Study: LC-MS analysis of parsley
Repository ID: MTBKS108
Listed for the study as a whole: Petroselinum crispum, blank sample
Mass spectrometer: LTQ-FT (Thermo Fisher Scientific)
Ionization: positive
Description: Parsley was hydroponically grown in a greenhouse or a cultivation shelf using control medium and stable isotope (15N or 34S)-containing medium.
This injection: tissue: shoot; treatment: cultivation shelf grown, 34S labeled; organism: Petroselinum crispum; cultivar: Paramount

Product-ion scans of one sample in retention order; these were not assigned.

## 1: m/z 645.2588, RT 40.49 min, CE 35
351.1215 | 18
405.9252 | 19
464.2427 | 39
469.3977 | 34
482.3705 | 64
490.2335 | 31
508.3100 | 29
523.1370 | 21
553.0816 | 66
554.8466 | 18
559.3124 | 38
569.9638 | 23
571.0605 | 33
583.0150 | 49
594.8073 | 20
601.3881 | 31
607.7194 | 28
608.3373 | 21
626.2936 | 100
627.3751 | 93
632.9681 | 19
636.5685 | 22

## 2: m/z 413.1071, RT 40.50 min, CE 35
146.9587 | 6
163.0705 | 4
164.0904 | 4
230.9907 | 3
358.8456 | 5
377.1812 | 13
395.1673 | 100

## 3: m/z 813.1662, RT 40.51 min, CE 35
271.1220 | 20
317.1214 | 16
359.1668 | 5
433.1879 | 24
547.2065 | 7
565.1851 | 100
607.1000 | 5
681.1562 | 25
682.2780 | 3
727.1326 | 4
795.1335 | 6

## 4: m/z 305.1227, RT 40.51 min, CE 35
99.0683 | 8
127.0026 | 43
142.1734 | 6
143.1553 | 8
161.0344 | 18
177.1220 | 9
184.1079 | 17
203.1731 | 39
221.0314 | 8
230.9713 | 73
233.0176 | 12
245.0291 | 12
259.1298 | 11
262.1663 | 6
263.2552 | 15
268.1124 | 11
269.1404 | 13
273.8663 | 6
275.1478 | 8
287.1869 | 100
288.2780 | 6
296.2218 | 13

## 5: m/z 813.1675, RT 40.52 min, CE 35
271.1461 | 17
317.0699 | 17
359.1552 | 5
433.1697 | 22
547.1189 | 7
565.2283 | 100
607.1904 | 5
681.2916 | 19
795.1640 | 5

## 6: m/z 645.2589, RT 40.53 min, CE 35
464.4431 | 31
465.4409 | 42
483.5648 | 29
498.2484 | 18
508.8212 | 21
515.1039 | 22
539.8464 | 24
553.1346 | 19
570.8250 | 26
579.4443 | 23
595.6196 | 22
598.5513 | 17
600.7051 | 33
601.5267 | 49
603.2814 | 17
605.0745 | 46
608.4988 | 28
613.2513 | 17
617.0190 | 17
626.2700 | 81
627.4152 | 100
633.4564 | 25

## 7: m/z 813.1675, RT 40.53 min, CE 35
271.0392 | 16
317.1062 | 17
359.1699 | 6
433.1692 | 21
547.2017 | 8
565.1716 | 100
589.1766 | 4
607.2082 | 7
681.2031 | 20
682.2375 | 3
727.1746 | 3
795.1712 | 7

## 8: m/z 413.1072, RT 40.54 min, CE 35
146.9742 | 4
359.0555 | 4
377.1862 | 8
394.9906 | 100

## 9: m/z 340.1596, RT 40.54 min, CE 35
105.0668 | 3
207.0447 | 72
230.9996 | 28
248.8813 | 11
287.1128 | 19
304.8643 | 100

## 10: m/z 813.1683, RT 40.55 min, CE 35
271.1342 | 8
317.1823 | 19
359.2059 | 6
433.1467 | 13
547.2296 | 7
565.1575 | 100
589.1566 | 4
681.1860 | 10
795.2055 | 5

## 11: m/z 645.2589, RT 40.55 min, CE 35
396.3192 | 25
463.7565 | 34
468.0850 | 49
469.3401 | 33
477.1196 | 38
482.5353 | 54
483.4764 | 25
494.6701 | 28
515.0107 | 22
553.0209 | 41
555.4465 | 33
559.2518 | 30
560.4705 | 25
569.2856 | 46
570.4926 | 42
601.3672 | 54
608.3959 | 30
609.3907 | 33
626.2472 | 100
627.3091 | 99
628.3064 | 26
630.7790 | 29

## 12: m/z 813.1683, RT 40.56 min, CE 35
271.0991 | 8
317.1258 | 17
359.1804 | 5
433.1700 | 10
547.1891 | 7
565.1597 | 100
607.1203 | 5
681.1470 | 12
795.1569 | 6

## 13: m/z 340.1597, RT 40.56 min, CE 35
104.9956 | 4
127.0267 | 4
207.0483 | 71
231.0286 | 28
248.9023 | 12
287.1199 | 19
304.8681 | 100

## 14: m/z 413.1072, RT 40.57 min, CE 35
146.9796 | 4
162.9763 | 3
164.0480 | 4
377.1778 | 10
395.0070 | 100

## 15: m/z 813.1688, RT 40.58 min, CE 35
271.1648 | 7
317.1573 | 24
359.1218 | 7
433.1734 | 7
479.1103 | 3
547.2285 | 9
565.1047 | 100
589.2531 | 4
607.1550 | 5
681.2651 | 9
795.2084 | 6

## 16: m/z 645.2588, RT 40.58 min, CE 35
359.0383 | 25
464.4889 | 52
469.2875 | 27
482.3365 | 45
483.2764 | 25
553.2135 | 42
556.9131 | 18
558.9830 | 32
569.3723 | 21
571.2972 | 27
582.0718 | 27
584.5081 | 15
585.5905 | 22
586.8984 | 16
594.6039 | 16
599.7599 | 24
601.2043 | 37
613.3809 | 14
626.4676 | 77
627.3808 | 100
628.3310 | 16
629.6390 | 24

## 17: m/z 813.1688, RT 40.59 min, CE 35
271.1064 | 5
317.1483 | 15
359.1781 | 6
433.1498 | 6
547.1967 | 7
565.1512 | 100
589.1542 | 3
607.1264 | 5
681.1689 | 5
795.1380 | 6

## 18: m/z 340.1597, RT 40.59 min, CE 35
104.9810 | 3
126.9697 | 4
207.0400 | 65
230.8980 | 27
249.0013 | 10
287.0979 | 17
304.8376 | 100

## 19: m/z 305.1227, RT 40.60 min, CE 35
108.8453 | 5
127.0071 | 35
136.8752 | 6
161.1614 | 8
177.0753 | 13
184.0904 | 7
203.0012 | 32
217.2548 | 6
230.9874 | 89
233.2183 | 8
241.1781 | 7
245.1623 | 13
254.1538 | 6
259.0988 | 8
263.1284 | 9
269.2868 | 11
275.2287 | 5
277.1925 | 7
283.1647 | 11
287.1945 | 100
288.1369 | 7
296.1163 | 17

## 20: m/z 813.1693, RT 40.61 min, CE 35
271.1335 | 4
317.0743 | 20
359.2198 | 6
433.1604 | 4
547.2057 | 8
565.1581 | 100
607.2350 | 5
681.1818 | 4
795.3107 | 5

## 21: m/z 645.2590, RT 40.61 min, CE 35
304.1902 | 19
305.2183 | 12
338.2435 | 12
464.5557 | 23
469.2396 | 13
482.3470 | 23
483.1318 | 29
484.3254 | 18
489.7183 | 13
513.2586 | 21
553.0462 | 19
554.8069 | 27
559.3594 | 14
570.9222 | 13
600.4874 | 17
601.1840 | 13
607.1973 | 13
613.4306 | 31
615.0942 | 19
626.3589 | 52
627.2932 | 100
628.9539 | 16

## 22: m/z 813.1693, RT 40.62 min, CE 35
271.0803 | 4
317.1008 | 18
359.2123 | 6
433.2031 | 5
547.3054 | 8
565.1776 | 100
589.1974 | 3
607.1318 | 6
681.1755 | 5
795.1797 | 5

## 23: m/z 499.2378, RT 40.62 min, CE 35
173.0464 | 12
213.0127 | 15
253.2956 | 13
271.1354 | 15
272.2164 | 24
288.1818 | 28
290.1765 | 14
320.8449 | 16
323.0284 | 22
331.2007 | 100
332.1833 | 30
333.1850 | 13
335.2610 | 14
337.1818 | 22
339.1111 | 27
433.1692 | 15
454.4753 | 36
455.2061 | 56
463.1149 | 23
480.4305 | 13
481.2904 | 70
490.2249 | 14

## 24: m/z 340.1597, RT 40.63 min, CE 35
104.9803 | 5
126.9743 | 5
207.0944 | 73
230.9600 | 38
248.8219 | 14
287.0667 | 22
304.3412 | 19
305.0573 | 100

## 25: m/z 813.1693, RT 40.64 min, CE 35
317.1032 | 24
359.2509 | 8
547.1688 | 8
565.1683 | 100
589.1954 | 5
607.1057 | 6
795.2968 | 5

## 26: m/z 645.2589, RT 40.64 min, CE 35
435.3913 | 28
463.3007 | 29
464.3401 | 64
469.5053 | 32
482.3842 | 69
483.2838 | 84
497.1479 | 53
509.2779 | 64
512.2233 | 45
513.1209 | 43
538.4734 | 32
553.1948 | 38
570.0045 | 42
579.3926 | 28
583.3831 | 30
584.5580 | 33
600.7993 | 29
601.4565 | 51
616.7659 | 40
626.3313 | 100
627.3200 | 82
628.3297 | 51

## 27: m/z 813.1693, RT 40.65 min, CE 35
271.0838 | 4
317.1166 | 20
359.2087 | 6
433.1589 | 4
547.2347 | 9
565.1618 | 100
589.2214 | 3
607.1473 | 6
681.1800 | 5
795.1804 | 7

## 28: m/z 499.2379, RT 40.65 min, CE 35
161.0079 | 22
173.1414 | 15
213.2729 | 10
288.2424 | 14
289.2804 | 12
291.2208 | 16
319.1431 | 13
320.8179 | 35
331.1586 | 39
332.1815 | 14
335.1898 | 14
337.1927 | 13
339.0406 | 30
434.3275 | 12
453.4120 | 24
454.4165 | 28
455.2983 | 46
462.2921 | 10
463.2447 | 24
480.3538 | 39
481.2331 | 100
490.2883 | 25

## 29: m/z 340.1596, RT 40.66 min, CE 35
104.8917 | 4
207.0462 | 67
231.1048 | 30
249.0256 | 9
287.0094 | 20
304.8844 | 100

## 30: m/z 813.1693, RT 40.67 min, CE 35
317.1207 | 25
359.2236 | 6
547.2621 | 8
565.1738 | 100
607.1964 | 4
795.1815 | 5

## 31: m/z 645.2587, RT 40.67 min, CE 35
287.1031 | 20
409.0058 | 32
446.3926 | 24
468.4391 | 20
469.3327 | 34
482.3165 | 41
491.2512 | 19
504.3774 | 22
508.1008 | 16
513.1938 | 21
553.0556 | 36
559.0051 | 21
571.0793 | 33
588.1203 | 21
591.3263 | 18
600.1993 | 17
601.2651 | 34
608.5070 | 43
612.4553 | 17
626.6568 | 73
627.5406 | 100
633.1473 | 25

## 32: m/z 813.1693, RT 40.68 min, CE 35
317.1482 | 21
359.1650 | 7
433.1237 | 4
547.2097 | 10
565.1435 | 100
589.1586 | 4
607.2108 | 6
681.2455 | 4
795.1704 | 7

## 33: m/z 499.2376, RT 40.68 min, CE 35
143.0295 | 16
161.0629 | 18
173.1525 | 23
213.1383 | 21
271.1999 | 15
273.1292 | 10
289.2393 | 19
290.0955 | 16
321.1671 | 25
322.8972 | 46
331.0631 | 28
332.2347 | 18
333.3105 | 27
334.1722 | 12
335.1512 | 11
412.3341 | 15
453.2182 | 19
454.2640 | 46
455.3340 | 98
463.1827 | 19
480.3362 | 30
481.1424 | 100

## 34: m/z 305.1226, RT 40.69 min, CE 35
109.1417 | 7
126.9393 | 32
137.1569 | 6
183.9875 | 5
203.0675 | 19
225.0215 | 5
231.0983 | 28
233.2627 | 12
244.2419 | 6
245.1934 | 5
251.2256 | 5
258.3181 | 6
259.1625 | 19
263.2224 | 5
267.8905 | 5
269.1213 | 20
274.7640 | 6
277.2693 | 4
286.2763 | 20
287.1402 | 100
288.1844 | 8
296.2995 | 5

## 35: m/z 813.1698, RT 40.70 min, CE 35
317.0993 | 26
359.2350 | 6
433.1752 | 3
547.2452 | 8
565.1582 | 100
589.1203 | 4
607.0803 | 6
795.2535 | 7

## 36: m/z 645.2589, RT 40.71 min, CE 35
396.0991 | 19
469.3080 | 14
480.1169 | 15
482.3315 | 47
483.3018 | 18
512.4734 | 21
513.3491 | 14
521.9744 | 13
553.1683 | 32
571.0700 | 39
600.6307 | 13
601.5209 | 17
607.6290 | 21
608.9573 | 20
609.8696 | 13
613.3699 | 66
626.2736 | 86
627.3315 | 100
628.3874 | 14
629.3420 | 18
630.2380 | 16
635.9368 | 14

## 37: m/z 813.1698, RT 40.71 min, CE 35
271.0589 | 4
317.1351 | 24
359.1404 | 7
433.1115 | 4
547.1799 | 10
565.1487 | 100
566.2286 | 3
589.2214 | 4
607.0417 | 7
681.2076 | 4
795.1993 | 6

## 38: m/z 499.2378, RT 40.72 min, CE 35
173.1304 | 14
213.1248 | 15
232.1116 | 39
270.1683 | 14
288.1135 | 15
289.1224 | 22
290.2998 | 20
320.8808 | 26
322.9949 | 17
331.1926 | 52
332.1139 | 19
333.1392 | 20
334.1470 | 30
336.0616 | 13
338.9177 | 42
412.1012 | 13
437.5274 | 19
454.2449 | 72
455.3048 | 87
480.4217 | 39
481.2042 | 100
490.1965 | 18

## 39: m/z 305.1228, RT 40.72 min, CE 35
127.0418 | 52
137.0587 | 5
143.1108 | 5
144.9084 | 6
149.0896 | 5
183.0624 | 5
203.0917 | 17
215.0774 | 5
217.2292 | 6
221.1203 | 5
231.0421 | 89
233.2536 | 11
245.0550 | 16
251.2095 | 6
254.2332 | 6
259.1415 | 16
260.2544 | 5
263.1730 | 5
269.2543 | 29
286.3169 | 35
287.1691 | 100
288.0886 | 7

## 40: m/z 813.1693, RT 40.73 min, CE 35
317.0764 | 28
359.1516 | 7
547.2224 | 8
565.1446 | 100
589.2250 | 3
607.0902 | 5
795.3916 | 4

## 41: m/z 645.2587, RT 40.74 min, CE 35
379.3040 | 44
396.4403 | 27
397.1825 | 58
447.0998 | 25
459.2250 | 26
464.3956 | 43
465.2243 | 35
482.3457 | 100
483.3666 | 73
511.2495 | 26
513.0386 | 57
521.3008 | 25
528.0463 | 28
555.4966 | 40
591.3270 | 42
598.9361 | 27
601.1497 | 85
608.5942 | 26
613.4603 | 33
626.3233 | 100
627.2921 | 97
628.5580 | 31

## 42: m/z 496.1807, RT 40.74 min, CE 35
234.1129 | 5
252.0990 | 11
270.1033 | 36
288.1542 | 62
314.2145 | 6
332.1374 | 30
452.1701 | 100

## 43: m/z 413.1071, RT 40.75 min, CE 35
147.0570 | 4
163.0208 | 3
377.1284 | 10
395.0004 | 100

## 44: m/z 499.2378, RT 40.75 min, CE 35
143.1658 | 11
161.0522 | 25
173.0572 | 12
174.0913 | 14
213.1288 | 23
232.1522 | 20
253.1789 | 10
288.1449 | 16
289.0762 | 20
320.9207 | 41
331.3007 | 24
334.0806 | 25
335.3250 | 17
338.8004 | 15
421.2954 | 11
453.3058 | 47
454.4190 | 63
455.3045 | 100
461.3587 | 11
463.1211 | 25
480.2055 | 14
481.3513 | 66

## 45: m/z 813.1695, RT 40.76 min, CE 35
317.1130 | 31
359.1804 | 8
547.2557 | 9
565.1646 | 100
589.1805 | 3
607.1301 | 5
795.0538 | 8

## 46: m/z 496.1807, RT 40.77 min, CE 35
234.1606 | 5
252.1618 | 11
270.1353 | 31
288.2164 | 59
314.1623 | 7
332.1703 | 31
452.1966 | 100

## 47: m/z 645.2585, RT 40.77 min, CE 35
411.2045 | 16
436.1320 | 28
436.8801 | 40
438.7803 | 18
463.5352 | 34
465.6547 | 16
469.3696 | 16
482.9825 | 43
483.9778 | 34
500.3976 | 16
508.8096 | 19
513.0718 | 25
523.0681 | 31
552.8754 | 33
595.1647 | 22
596.1995 | 17
600.5029 | 18
601.3876 | 21
609.3385 | 25
612.3846 | 25
626.2950 | 100
627.3115 | 88

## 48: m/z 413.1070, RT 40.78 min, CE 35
147.0299 | 4
164.0435 | 3
310.2447 | 3
377.1459 | 13
395.0005 | 100

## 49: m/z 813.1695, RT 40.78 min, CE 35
271.1617 | 5
302.0980 | 3
317.1702 | 35
318.2094 | 3
359.1004 | 8
433.1502 | 5
547.1573 | 12
565.1209 | 100
566.1365 | 14
589.0913 | 4
607.1300 | 7
681.1871 | 5
795.1400 | 7

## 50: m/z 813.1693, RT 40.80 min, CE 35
302.1134 | 3
317.1856 | 33
359.1353 | 10
547.2983 | 10
565.1685 | 100
589.3000 | 3
607.2156 | 6
681.1590 | 4
794.7260 | 3
795.4505 | 4

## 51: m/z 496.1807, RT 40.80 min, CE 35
234.1153 | 5
252.1194 | 9
270.1269 | 29
288.1836 | 56
314.1845 | 8
332.2443 | 30
452.1806 | 100

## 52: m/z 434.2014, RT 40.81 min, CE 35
133.0171 | 15
145.0260 | 7
150.0089 | 7
163.0398 | 7
171.0965 | 9
189.1121 | 30
201.1512 | 26
206.9775 | 10
219.0957 | 28
237.1006 | 5
240.9637 | 11
254.3129 | 13
254.9964 | 60
258.2447 | 19
258.8902 | 61
277.1663 | 7
284.9532 | 100
295.0940 | 77
302.1671 | 14
415.2099 | 6
416.3875 | 15
417.0097 | 11

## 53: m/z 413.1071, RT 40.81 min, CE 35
147.0380 | 4
165.1087 | 3
310.1572 | 7
376.7063 | 5
377.3067 | 7
395.1271 | 100

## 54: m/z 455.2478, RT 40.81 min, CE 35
143.0366 | 10
160.9049 | 6
207.1090 | 9
247.2749 | 7
289.3342 | 9
290.2458 | 16
291.2692 | 11
293.2409 | 7
323.1194 | 100
327.0616 | 6
369.1337 | 7
375.0948 | 6
381.2509 | 7
389.3803 | 28
408.6917 | 7
410.1769 | 6
411.2845 | 69
418.1978 | 6
436.3926 | 42
437.2145 | 84
445.2500 | 11
446.2865 | 25

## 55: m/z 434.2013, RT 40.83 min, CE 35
132.9886 | 15
144.9606 | 6
146.9769 | 5
150.0700 | 5
163.1038 | 6
171.1020 | 7
188.9890 | 21
201.1235 | 26
206.9527 | 7
219.0746 | 20
222.9545 | 4
237.0915 | 6
240.9330 | 12
254.9866 | 71
257.8459 | 9
258.8640 | 71
277.0206 | 11
284.8779 | 99
294.1676 | 11
295.0260 | 100
302.1038 | 14
415.1293 | 6

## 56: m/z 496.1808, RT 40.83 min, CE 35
234.1347 | 5
252.1607 | 13
270.1552 | 33
288.1696 | 61
314.1828 | 7
332.1527 | 29
452.2227 | 100
478.2095 | 3

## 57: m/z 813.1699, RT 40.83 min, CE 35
271.1208 | 4
302.0672 | 4
317.1465 | 40
359.1782 | 9
425.1627 | 3
433.2324 | 3
547.1840 | 12
565.1370 | 100
607.1795 | 5
681.1596 | 5
795.1602 | 6

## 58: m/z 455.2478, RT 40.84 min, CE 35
161.0210 | 12
207.1142 | 6
228.0807 | 6
288.1237 | 6
289.2502 | 11
290.2201 | 11
292.9340 | 12
299.1692 | 5
323.0690 | 100
331.2774 | 7
375.3179 | 18
389.2935 | 37
409.0262 | 12
410.3486 | 14
411.2609 | 62
418.9652 | 11
427.2992 | 5
436.3723 | 35
437.2140 | 78
438.8745 | 8
445.6665 | 16
446.3889 | 6

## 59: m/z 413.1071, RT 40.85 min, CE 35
147.0820 | 5
163.0180 | 3
251.1891 | 3
310.3075 | 7
359.2845 | 4
376.2437 | 3
377.1220 | 17
395.1579 | 100
404.0366 | 4

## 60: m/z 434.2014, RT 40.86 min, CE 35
132.9975 | 15
144.9478 | 5
147.0791 | 7
149.9882 | 6
162.9096 | 7
171.1036 | 6
189.1141 | 25
201.0278 | 21
207.0258 | 7
219.1440 | 18
231.1137 | 6
241.0482 | 15
254.9073 | 69
257.8766 | 7
258.7333 | 67
277.0035 | 8
284.9658 | 89
294.8877 | 100
302.1332 | 9
415.3013 | 6
416.1982 | 8
416.9108 | 13
